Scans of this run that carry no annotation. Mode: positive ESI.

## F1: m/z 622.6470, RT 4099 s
MZ = [267.2675,270.3150,295.2990,300.3253,323.3302,326.3773,356.3881,604.6370,622.6383]
relInt = [100,5,4,4,83,10,4,29,38]

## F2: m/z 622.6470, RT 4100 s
MZ = [267.2764,295.3238,300.3320,323.3374,326.3684,356.3991,587.6329,590.7369,593.6586,604.6762,605.6274]
relInt = [84,6,11,100,19,20,9,5,5,89,9]

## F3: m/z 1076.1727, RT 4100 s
MZ = [106.0609,119.0499,223.0832,293.8326,296.3300,327.0369,347.9313,524.5749,534.6441,552.6064,748.9265,852.4568,1000.3254,1020.4755]
relInt = [4,4,5,5,11,4,4,98,4,100,5,4,5,5]

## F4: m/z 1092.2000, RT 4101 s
MZ = [538.7366,539.6644,540.6132,552.7687,553.6883,554.6332]
relInt = [58,98,43,62,100,49]

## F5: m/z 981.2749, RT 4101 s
MZ = [147.0651,149.0444,207.0316,221.0840,222.0842,225.0427,239.0942,281.0505,282.0509,283.0466,285.0080,299.0611,341.0167,342.0168,343.0166,355.0702,356.0704,357.0685,359.0278,360.0293,361.0250,417.0334]
relInt = [25,85,18,100,18,54,31,89,18,22,30,66,67,34,29,64,29,26,50,19,25,23]

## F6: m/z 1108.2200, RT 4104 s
MZ = [296.3306,297.3340,298.3372,552.6071,553.6101,554.6132,555.6161,556.6187]
relInt = [4,6,3,16,64,100,67,20]

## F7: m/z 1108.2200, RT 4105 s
MZ = [553.2347,553.9462,554.6538,555.4796,556.4902]
relInt = [36,69,100,52,10]

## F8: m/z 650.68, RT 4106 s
MZ = [95.0852,97.1004,109.1006,111.1163,123.1167,151.1465,264.2701,267.2679,295.2987,323.3303,324.3626,328.3575,338.3413,351.3615,352.3587,356.3862,366.3720,537.5803,590.6274,604.6292,632.6702,650.6794]
relInt = [1,1,1,1,1,1,1,1,16,14,1,1,2,1,1,1,1,1,1,1,8,100]

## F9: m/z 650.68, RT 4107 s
MZ = [267.2631,295.3080,310.2672,311.3011,323.3491,338.3499,352.3607,353.3851,356.4043,366.4410,537.6360,562.6118,590.7178,594.5606,604.6633,614.6551,615.6366,620.6432,632.7339,633.6794,650.6798]
relInt = [1,16,2,1,15,2,1,1,3,2,2,2,1,2,2,2,3,1,32,24,100]

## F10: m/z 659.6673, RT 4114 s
MZ = [95.0850,97.1006,109.1008,111.1164,113.0592,121.1008,123.0800,123.1165,127.0750,137.0958,137.1322,149.1321,151.1114,151.1477,155.1063,165.1267,169.1220,179.1427,179.1791,197.1531,641.6589,659.6739]
relInt = [68,42,100,36,66,23,24,93,20,33,73,21,22,61,40,21,20,26,19,19,25,95]

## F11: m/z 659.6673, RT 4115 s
MZ = [267.2040,281.2535,295.2185,309.2695,323.2647,337.3173,351.4061,365.3184,379.3571,393.4254,407.3728,421.4225,435.3916,449.4227,463.4470,477.4594,491.4727,533.5364,589.6160,603.5789,623.6822,641.6816]
relInt = [8,8,7,9,9,8,9,9,8,8,11,9,8,9,7,7,8,7,8,9,11,100]

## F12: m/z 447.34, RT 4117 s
MZ = [85.1008,99.0962,141.1008,148.9871,289.0585,307.1391]
relInt = [26,16,82,7,100,31]

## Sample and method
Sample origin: Homo sapiens
Mass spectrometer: LTQ Orbitrap Velos
Preparation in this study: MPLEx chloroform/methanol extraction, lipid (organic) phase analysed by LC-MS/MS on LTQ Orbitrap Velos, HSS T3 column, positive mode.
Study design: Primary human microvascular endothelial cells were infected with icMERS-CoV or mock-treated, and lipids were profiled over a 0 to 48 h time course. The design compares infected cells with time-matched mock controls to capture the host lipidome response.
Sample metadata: material: primary human microvascular endothelial cells; time: 48 h; method: lipidomics, positive mode, HSS T3 column, LTQ Orbitrap Velos; treatment: icMERS-CoV infection; extract: MPLEx chloroform phase (lipids)
Dataset: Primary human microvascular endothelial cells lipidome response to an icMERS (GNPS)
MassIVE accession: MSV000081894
